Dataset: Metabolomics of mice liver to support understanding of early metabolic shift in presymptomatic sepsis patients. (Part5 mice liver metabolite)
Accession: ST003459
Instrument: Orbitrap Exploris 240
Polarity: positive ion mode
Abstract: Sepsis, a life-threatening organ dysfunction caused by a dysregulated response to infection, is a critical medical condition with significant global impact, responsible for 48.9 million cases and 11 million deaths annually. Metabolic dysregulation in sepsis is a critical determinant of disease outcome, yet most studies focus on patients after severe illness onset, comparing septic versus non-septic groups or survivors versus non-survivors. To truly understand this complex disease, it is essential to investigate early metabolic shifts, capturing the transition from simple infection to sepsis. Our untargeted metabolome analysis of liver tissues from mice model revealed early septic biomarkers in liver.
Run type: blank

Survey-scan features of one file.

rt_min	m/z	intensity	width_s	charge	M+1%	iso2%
11.56	193.159	5.9e4	7	-	-	-
11.57	804.490	7.4e4	7	-	-	-
11.57	601.374	7.0e4	6	-	-	-
11.57	213.185	6.4e4	4	-	-	-
11.58	70.073	6.6e4	7	-	-	-
11.58	472.780	6.2e4	18	-	-	-
11.58	309.241	5.4e4	9	-	-	-
11.58	313.237	5.3e4	3	-	-	-
11.60	273.185	8.7e4	5	-	-	-
11.60	300.290	7.5e4	22	-	-	-
11.60	343.296	6.2e4	9	-	-	-
11.61	619.528	8.4e4	32	-	-	-
11.61	215.126	7.2e4	16	-	-	-
11.61	502.840	6.4e4	13	-	-	-
11.61	282.204	6.2e4	6	-	-	-
11.62	163.075	7.9e4	8	-	-	-
11.62	267.231	7.1e4	15	-	-	-
11.62	295.225	6.7e4	7	-	-	-
11.62	153.127	5.7e4	8	-	-	-
11.63	426.324	1.3e5	11	-	-	-
11.63	131.070	6.9e4	21	-	-	-
11.63	97.101	6.5e4	21	-	-	-
11.63	133.960	5.2e4	6	-	-	-
11.64	661.312	3.0e5	99	-	-	-
11.64	394.353	2.6e5	11	-	-	-
11.64	371.363	2.5e5	6	-	-	-
11.64	377.326	1.4e5	18	-	-	-
11.64	193.122	7.4e4	70	-	-	-
11.64	139.075	7.2e4	24	-	-	-
11.64	183.174	6.6e4	18	-	-	-
11.64	313.178	5.9e4	13	-	-	-
11.65	255.232	4.3e5	7	1	21	-
11.65	237.221	1.5e5	7	-	-	-
11.65	277.214	1.3e5	6	-	-	-
11.65	535.335	9.5e4	71	-	-	-
11.65	135.117	8.4e4	7	-	-	-
11.65	230.890	7.1e4	7	-	-	-
11.65	269.211	6.4e4	7	-	-	-
11.65	230.183	5.8e4	10	-	-	-
11.66	87.077	2.7e5	59	-	-	-
